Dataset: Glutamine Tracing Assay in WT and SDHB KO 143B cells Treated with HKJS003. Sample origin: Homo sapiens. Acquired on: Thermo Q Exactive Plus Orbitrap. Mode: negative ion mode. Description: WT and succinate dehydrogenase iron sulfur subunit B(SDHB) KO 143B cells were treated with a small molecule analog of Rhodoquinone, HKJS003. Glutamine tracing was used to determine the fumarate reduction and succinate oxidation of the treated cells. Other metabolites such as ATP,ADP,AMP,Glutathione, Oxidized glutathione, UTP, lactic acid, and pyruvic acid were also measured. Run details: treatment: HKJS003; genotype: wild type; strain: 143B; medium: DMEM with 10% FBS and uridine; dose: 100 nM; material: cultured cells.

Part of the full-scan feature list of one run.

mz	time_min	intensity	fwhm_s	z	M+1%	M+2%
214.073	2.94	3.7e5	7	-	-	-
225.089	2.94	3.7e5	22	1	13	11
190.073	2.94	3.7e5	7	-	-	-
108.056	2.94	3.6e5	7	-	-	-
216.089	2.94	3.5e5	9	-	-	-
164.046	2.94	3.4e5	23	-	-	-
135.055	2.94	3.0e5	28	-	-	-
138.030	2.94	2.9e5	33	-	-	-
117.020	2.94	2.9e5	7	-	-	-
89.013	2.94	2.9e5	7	-	-	-
119.060	2.94	2.8e5	7	-	-	-
135.030	2.94	2.8e5	9	-	-	-
188.057	2.94	2.7e5	7	-	-	-
158.071	2.94	2.5e5	7	-	-	-
237.089	2.94	2.4e5	6	1	17	-
142.040	2.94	2.2e5	7	-	-	-
135.067	2.94	2.1e5	48	-	-	-
200.057	2.94	2.0e5	9	-	-	-
243.100	2.94	1.9e5	7	-	-	-
223.074	2.94	1.7e5	6	-	-	-
255.100	2.94	1.7e5	7	-	-	-
143.035	2.94	1.6e5	6	-	-	-
205.073	2.94	1.6e5	7	-	-	-
212.057	2.94	1.5e5	7	-	-	-
242.105	2.94	1.5e5	8	-	-	-
226.073	2.94	1.4e5	7	-	-	-
227.105	2.94	1.4e5	4	-	-	-
179.057	2.94	1.4e5	22	-	-	-
232.084	2.94	1.3e5	6	-	-	-
203.057	2.94	1.3e5	7	-	-	-
240.089	2.94	1.2e5	7	-	-	-
230.068	2.94	1.1e5	7	-	-	-
108.032	2.94	1.1e5	7	-	-	-
149.035	2.94	1.1e5	9	-	-	-
95.060	2.94	1.1e5	25	-	-	-
266.116	2.94	1.0e5	9	-	-	-
207.088	2.94	9.8e4	15	-	-	-
180.077	2.94	9.8e4	22	-	-	-
187.098	2.94	9.7e4	45	-	-	-
96.044	2.94	9.6e4	32	-	-	-
141.030	2.94	9.3e4	76	-	-	-
240.100	2.94	9.1e4	6	-	-	-
269.116	2.94	8.8e4	32	-	-	-
190.061	2.94	8.8e4	6	-	-	-
253.085	2.94	8.4e4	31	-	-	-
246.100	2.94	8.4e4	9	-	-	-
168.041	2.94	8.0e4	7	-	-	-
231.100	2.94	7.9e4	7	-	-	-
92.013	2.94	7.5e4	7	-	-	-
113.060	2.94	7.4e4	138	-	-	-
123.066	2.94	7.4e4	17	-	-	-
282.111	2.94	7.3e4	29	-	-	-
222.078	2.94	7.1e4	31	-	-	-
264.101	2.94	6.8e4	41	-	-	-
278.116	2.94	6.8e4	11	-	-	-
239.069	2.94	6.8e4	9	-	-	-
188.986	2.94	6.8e4	9	-	-	-
249.090	2.94	6.8e4	23	-	-	-
263.105	2.94	6.6e4	4	-	-	-
152.082	2.94	6.6e4	15	-	-	-
125.071	2.94	6.5e4	9	-	-	-
271.095	2.94	6.4e4	9	-	-	-
174.041	2.94	6.2e4	6	-	-	-
173.046	2.97	5.2e5	7	-	-	-
149.046	2.97	5.1e5	7	-	-	-
146.035	2.97	5.1e5	7	-	-	-
173.082	2.97	5.1e5	7	-	-	-
213.089	2.97	4.9e5	7	-	-	-
187.062	2.97	4.8e5	7	-	-	-
177.077	2.97	4.7e5	32	-	-	-
210.078	2.97	4.6e5	7	-	-	-
160.051	2.97	4.3e5	7	-	-	-
202.073	2.97	4.2e5	7	-	-	-
158.046	2.97	4.1e5	7	-	-	-
119.024	2.97	4.0e5	7	-	-	-
161.046	2.97	3.7e5	7	-	-	-
185.083	2.97	3.5e5	7	-	-	-
200.094	2.97	3.3e5	7	-	-	-
96.055	2.97	3.3e5	19	-	-	-
201.078	2.97	3.2e5	7	-	-	-
212.094	2.97	3.0e5	7	-	-	-
191.057	2.97	3.0e5	31	-	-	-
161.082	2.97	2.9e5	31	-	-	-
120.019	2.97	2.9e5	7	-	-	-
203.093	2.97	2.8e5	7	-	-	-
228.089	2.97	2.7e5	6	-	-	-
196.062	2.97	2.7e5	7	-	-	-
156.056	2.97	2.7e5	7	-	-	-
174.067	2.97	2.5e5	7	-	-	-
159.030	2.97	2.5e5	6	-	-	-
155.035	2.97	2.4e5	7	-	-	-
147.030	2.97	2.3e5	7	-	-	-
174.078	2.97	2.3e5	7	-	-	-
162.078	2.97	2.1e5	7	-	-	-
191.093	2.97	2.1e5	29	-	-	-
211.073	2.97	2.1e5	7	-	-	-
169.051	2.97	2.1e5	7	-	-	-
204.089	2.97	2.1e5	7	-	-	-
160.062	2.97	2.1e5	7	-	-	-
230.105	2.97	1.9e5	7	-	-	-
158.035	2.97	1.8e5	7	-	-	-
178.061	2.97	1.7e5	17	-	-	-
199.073	2.97	1.7e5	7	-	-	-
162.030	2.97	1.6e5	7	-	-	-
229.084	2.97	1.6e5	7	-	-	-
176.046	2.97	1.6e5	7	-	-	-
151.062	2.97	1.6e5	7	-	-	-
177.041	2.97	1.6e5	7	-	-	-
176.082	2.97	1.6e5	7	-	-	-
224.094	2.97	1.6e5	6	-	-	-
135.019	2.97	1.5e5	13	-	-	-
185.046	2.97	1.5e5	7	-	-	-
199.062	2.97	1.4e5	12	-	-	-
176.057	2.97	1.3e5	6	-	-	-
252.100	2.97	1.3e5	7	-	-	-
197.083	2.97	1.3e5	7	-	-	-
170.046	2.97	1.2e5	9	-	-	-
97.003	2.97	1.2e5	22	-	-	-
201.089	2.97	1.2e5	7	-	-	-
193.073	2.97	1.2e5	7	-	-	-
189.041	2.97	1.2e5	6	-	-	-
172.051	2.97	1.1e5	7	-	-	-
218.068	2.97	1.1e5	7	-	-	-
217.073	2.97	1.0e5	6	-	-	-
226.110	2.97	1.0e5	6	-	-	-
219.088	2.97	1.0e5	6	-	-	-
149.082	2.97	9.8e4	6	-	-	-
267.100	2.97	9.7e4	9	-	-	-
187.073	2.97	9.6e4	7	-	-	-
146.046	2.97	9.5e4	7	-	-	-
257.116	2.97	9.5e4	25	-	-	-
126.019	2.97	9.2e4	28	-	-	-
238.085	2.97	8.8e4	6	-	-	-
199.098	2.97	8.5e4	9	-	-	-
215.093	2.97	8.0e4	9	-	-	-
258.100	2.97	7.9e4	6	-	-	-
192.077	2.97	7.6e4	7	-	-	-
253.121	2.97	7.6e4	9	-	-	-
119.048	2.97	7.6e4	12	-	-	-
189.089	2.97	7.2e4	7	-	-	-
119.035	2.97	7.2e4	15	-	-	-
112.998	2.97	7.0e4	65	-	-	-
268.096	2.97	6.7e4	10	-	-	-
164.065	2.97	6.6e4	6	-	-	-
235.074	2.97	6.6e4	4	-	-	-
250.085	2.97	6.5e4	7	-	-	-
241.120	2.97	6.5e4	9	-	-	-
124.039	2.97	6.4e4	33	-	-	-
194.056	2.97	6.2e4	23	-	-	-
106.036	2.99	7.1e4	10	-	-	-
146.965	3.02	4.4e5	108	-	-	-
209.045	3.02	1.2e5	28	-	-	-
132.048	3.04	1.4e5	19	-	-	-
159.102	3.04	6.3e4	19	-	-	-
188.092	3.09	2.7e5	32	-	-	-
117.019	3.09	1.6e5	7	-	-	-
109.003	3.09	1.1e5	7	-	-	-
180.015	3.09	8.9e4	15	-	-	-
133.065	3.09	6.6e4	17	-	-	-
220.084	3.09	6.5e4	4	-	-	-
158.081	3.09	6.5e4	13	-	-	-
106.043	3.09	6.4e4	7	-	-	-
178.050	3.11	4.2e5	25	-	-	-
144.110	3.11	6.2e4	54	-	-	-
169.123	3.11	6.2e4	39	-	-	-
172.040	3.14	1.1e5	17	-	-	-
117.020	3.16	1.2e5	6	-	-	-
111.044	3.16	7.2e4	38	-	-	-
192.061	3.18	3.8e5	31	-	-	-
135.011	3.21	3.6e5	16	-	-	-
117.020	3.23	3.5e5	7	-	-	-
76.987	3.23	2.8e5	13	-	-	-
100.998	3.23	2.0e5	16	-	-	-
229.084	3.23	1.4e5	3	-	-	-
193.073	3.23	1.3e5	19	-	-	-
143.036	3.23	1.3e5	48	-	-	-
118.004	3.23	1.3e5	9	-	-	-
176.057	3.23	1.3e5	29	-	-	-
94.040	3.23	1.2e5	52	-	-	-
73.016	3.23	1.1e5	47	-	-	-
180.077	3.23	1.1e5	29	-	-	-
149.082	3.23	1.1e5	12	-	-	-
160.070	3.23	9.2e4	22	-	-	-
135.038	3.23	8.7e4	26	-	-	-
168.041	3.23	8.3e4	16	-	-	-
139.062	3.23	6.6e4	6	-	-	-
249.090	3.23	6.4e4	3	-	-	-
241.120	3.23	6.3e4	4	-	-	-
236.096	3.28	1.4e5	136	-	-	-
151.070	3.28	6.3e4	22	-	-	-
304.079	3.29	6.3e4	13	-	-	-
241.083	3.31	2.1e5	18	1	16	-
219.088	3.33	8.7e4	16	-	-	-
98.060	3.33	8.2e4	20	-	-	-
352.041	3.33	6.4e4	15	-	-	-
176.038	3.35	4.0e5	22	-	-	-
176.020	3.35	2.3e5	15	-	-	-
375.031	3.35	9.5e4	14	-	-	-
165.077	3.40	3.8e5	32	-	-	-
178.903	3.40	7.6e4	91	-	-	-
106.036	3.40	6.2e4	13	-	-	-
146.027	3.43	8.0e4	17	-	-	-
189.542	3.43	6.4e4	19	-	-	-
226.552	3.52	4.7e5	31	-	-	-
376.134	3.52	2.6e5	48	-	-	-
117.055	3.52	1.5e5	36	-	-	-
456.106	3.53	1.0e5	32	-	-	-
227.053	3.60	9.9e4	28	-	-	-
122.967	3.60	6.4e4	67	-	-	-
253.085	3.62	6.4e4	6	-	-	-
218.103	3.65	3.0e5	28	-	-	-
107.037	3.65	1.7e5	19	-	-	-
182.047	3.65	9.5e4	17	-	-	-
139.075	3.65	8.3e4	19	-	-	-
106.044	3.65	7.4e4	16	-	-	-
119.043	3.65	7.0e4	22	-	-	-
117.019	3.69	1.4e5	4	-	-	-
100.998	3.72	1.7e5	20	-	-	-
93.045	3.72	9.9e4	29	-	-	-
124.014	3.72	6.8e4	10	-	-	-
217.073	3.72	6.5e4	20	-	-	-
248.998	3.72	7.6e4	14	-	-	-
137.035	3.79	5.1e5	29	-	-	-
84.019	3.79	1.3e5	25	-	-	-
137.046	3.79	1.1e5	48	-	-	-
158.054	3.79	9.9e4	23	-	-	-
201.089	3.79	8.2e4	16	-	-	-
168.041	3.79	7.2e4	16	-	-	-
118.004	3.79	6.9e4	9	-	-	-
76.003	3.81	4.3e5	20	-	-	-
132.029	3.81	8.6e4	16	-	-	-
154.061	3.81	7.8e4	20	-	-	-
189.041	3.81	6.6e4	28	-	-	-
72.992	3.84	7.1e4	23	-	-	-
134.048	3.84	6.3e4	44	-	-	-
150.055	3.86	3.7e5	14	-	-	-
191.082	3.86	2.4e5	22	-	-	-
152.001	3.86	7.0e4	9	-	-	-
117.019	3.91	3.3e5	4	-	-	-
225.089	3.91	2.8e5	4	-	-	-
155.035	3.91	2.2e5	4	-	-	-
237.089	3.91	1.8e5	4	-	-	-
143.036	3.91	1.6e5	4	-	-	-
230.105	3.91	1.6e5	4	-	-	-
243.100	3.91	1.4e5	4	-	-	-
182.046	3.91	1.4e5	4	-	-	-
109.003	3.91	1.2e5	22	-	-	-
255.100	3.91	1.2e5	4	-	-	-
226.073	3.91	1.2e5	3	-	-	-
240.089	3.91	1.1e5	3	-	-	-
201.089	3.91	1.1e5	4	-	-	-
185.046	3.91	1.1e5	6	-	-	-
190.062	3.91	9.0e4	23	-	-	-
230.068	3.91	8.9e4	3	-	-	-
187.098	3.91	8.8e4	32	-	-	-
139.014	3.91	8.6e4	23	-	-	-
135.038	3.91	8.4e4	29	-	-	-
124.014	3.91	8.3e4	6	-	-	-
189.041	3.91	8.2e4	7	-	-	-
222.078	3.91	7.9e4	3	-	-	-
220.084	3.91	7.8e4	2	-	-	-
253.085	3.91	7.4e4	4	-	-	-
155.045	3.91	7.2e4	38	-	-	-
96.044	3.91	7.1e4	33	-	-	-
85.003	3.91	6.9e4	20	-	-	-
238.085	3.91	6.4e4	4	-	-	-
204.066	3.94	7.7e4	15	-	-	-
252.088	3.98	1.8e5	23	-	-	-
166.050	3.98	1.3e5	20	-	-	-
162.959	4.06	1.2e5	68	-	-	-
113.023	4.06	7.2e4	100	-	-	-
106.036	4.06	6.7e4	10	-	-	-
151.012	4.08	8.2e4	12	-	-	-
117.020	4.11	2.4e5	7	-	-	-
162.022	4.11	1.3e5	19	-	-	-
143.036	4.11	1.1e5	9	-	-	-
97.003	4.11	1.1e5	9	-	-	-
109.003	4.11	9.8e4	7	-	-	-
118.004	4.11	9.6e4	7	-	-	-
154.061	4.11	8.9e4	7	-	-	-
187.073	4.11	8.8e4	16	-	-	-
123.030	4.11	8.4e4	7	-	-	-
217.073	4.11	8.4e4	29	-	-	-
131.043	4.11	8.3e4	10	-	-	-
106.048	4.11	7.8e4	39	-	-	-
92.013	4.11	7.8e4	7	-	-	-
212.057	4.11	7.8e4	12	-	-	-
190.062	4.11	7.5e4	10	-	-	-
219.088	4.11	7.4e4	15	-	-	-
124.059	4.11	7.3e4	12	-	-	-
144.019	4.11	7.2e4	9	-	-	-
149.082	4.11	7.1e4	7	-	-	-
119.035	4.11	7.1e4	10	-	-	-
192.033	4.13	4.3e5	20	-	-	-
87.007	4.13	4.0e5	9	-	-	-
117.020	4.23	1.1e5	7	-	-	-
289.102	4.23	9.1e4	24	1	16	-
103.039	4.25	1.7e5	26	-	-	-
172.957	4.30	1.6e5	62	-	-	-
159.030	4.30	1.4e5	10	-	-	-
236.060	4.30	1.4e5	19	1	6	-
212.057	4.30	9.4e4	6	-	-	-
170.046	4.30	8.5e4	25	-	-	-
180.077	4.30	8.4e4	25	-	-	-
119.043	4.30	7.7e4	31	-	-	-
79.029	4.30	7.5e4	13	-	-	-
97.003	4.30	7.1e4	12	-	-	-
108.032	4.30	7.0e4	10	-	-	-
144.019	4.30	6.8e4	15	-	-	-
160.070	4.30	6.6e4	9	-	-	-
187.081	4.30	6.3e4	17	-	-	-
94.003	4.32	2.1e5	12	-	-	-
100.998	4.32	1.6e5	10	-	-	-
76.987	4.32	1.3e5	10	-	-	-
127.014	4.32	8.5e4	124	-	-	-
139.975	4.32	8.1e4	126	-	-	-
123.030	4.32	6.8e4	12	-	-	-
190.062	4.32	6.3e4	13	-	-	-
88.039	4.35	3.6e5	10	-	-	-
104.016	4.35	8.1e4	10	-	-	-
180.989	4.35	7.9e4	62	-	-	-
146.046	4.35	6.6e4	13	-	-	-
111.044	4.35	6.4e4	13	-	-	-
121.059	4.35	6.3e4	32	-	-	-
277.018	4.37	2.7e5	9	1	11	-
207.012	4.37	8.2e4	148	-	-	-
132.011	4.40	1.8e5	19	-	-	-
221.104	4.40	2.5e5	19	-	-	-
110.975	4.42	3.1e5	14	-	-	-
222.097	4.42	1.3e5	16	-	-	-
169.086	4.42	6.9e4	9	-	-	-
184.961	4.42	6.4e4	10	-	-	-
101.060	4.49	4.0e5	33	-	-	-
429.192	4.49	7.0e4	22	-	-	-
321.081	4.50	1.3e5	22	-	-	-
322.077	4.52	5.0e5	24	-	-	-
219.101	4.52	1.9e5	23	-	-	-
530.280	4.52	1.8e5	22	1	31	-
144.029	4.52	1.2e5	36	-	-	-
141.066	4.52	9.4e4	22	-	-	-
103.998	4.52	8.3e4	36	-	-	-
544.296	4.52	1.6e5	19	1	31	-
400.055	4.52	1.2e5	20	-	-	-
256.059	4.52	9.6e4	23	-	-	-
138.066	4.54	5.2e5	13	-	-	-
76.003	4.54	5.0e5	13	-	-	-
161.046	4.54	4.5e5	11	-	-	-
116.024	4.54	4.4e5	11	-	-	-
160.051	4.54	4.4e5	16	-	-	-
94.003	4.54	4.2e5	11	-	-	-
318.029	4.54	3.5e5	24	1	20	-
135.055	4.54	3.3e5	14	-	-	-
135.030	4.54	3.1e5	11	-	-	-
150.030	4.54	3.1e5	14	-	-	-
152.046	4.54	3.0e5	13	-	-	-
138.030	4.54	2.9e5	13	-	-	-
188.057	4.54	2.8e5	7	-	-	-
174.066	4.54	2.6e5	13	-	-	-
115.014	4.54	2.5e5	11	-	-	-
135.067	4.54	2.4e5	11	-	-	-
104.024	4.54	2.3e5	13	-	-	-
76.987	4.54	2.3e5	13	-	-	-
147.030	4.54	2.3e5	13	-	-	-
174.078	4.54	2.2e5	11	-	-	-
100.998	4.54	2.1e5	11	-	-	-
199.073	4.54	2.0e5	14	-	-	-
193.072	4.54	1.7e5	13	-	-	-
176.046	4.54	1.7e5	14	-	-	-
205.073	4.54	1.7e5	13	-	-	-
109.003	4.54	1.5e5	10	-	-	-
182.047	4.54	1.5e5	14	-	-	-
203.057	4.54	1.4e5	14	-	-	-
168.066	4.54	1.4e5	20	-	-	-
137.046	4.54	1.4e5	13	-	-	-
117.045	4.54	1.3e5	11	-	-	-
84.019	4.54	1.3e5	13	-	-	-
97.003	4.54	1.3e5	14	-	-	-
94.040	4.54	1.2e5	13	-	-	-
229.135	4.54	1.2e5	26	-	-	-
123.030	4.54	1.2e5	11	-	-	-
444.204	4.54	1.1e5	15	-	-	-
149.035	4.54	1.1e5	14	-	-	-
201.089	4.54	1.1e5	13	-	-	-
141.030	4.54	1.1e5	14	-	-	-
180.041	4.54	1.1e5	10	-	-	-
79.029	4.54	1.0e5	14	-	-	-
190.062	4.54	9.7e4	9	-	-	-
207.088	4.54	9.7e4	16	-	-	-
180.077	4.54	9.6e4	14	-	-	-
96.044	4.54	9.1e4	10	-	-	-
155.045	4.54	8.8e4	17	-	-	-
121.003	4.54	8.6e4	6	-	-	-
168.077	4.54	8.2e4	7	-	-	-
125.071	4.54	7.6e4	7	-	-	-
149.082	4.54	7.6e4	20	-	-	-
139.014	4.54	7.5e4	7	-	-	-
217.084	4.54	7.2e4	10	-	-	-
199.098	4.54	6.7e4	10	-	-	-
234.100	4.54	6.5e4	6	-	-	-
164.065	4.54	6.4e4	16	-	-	-
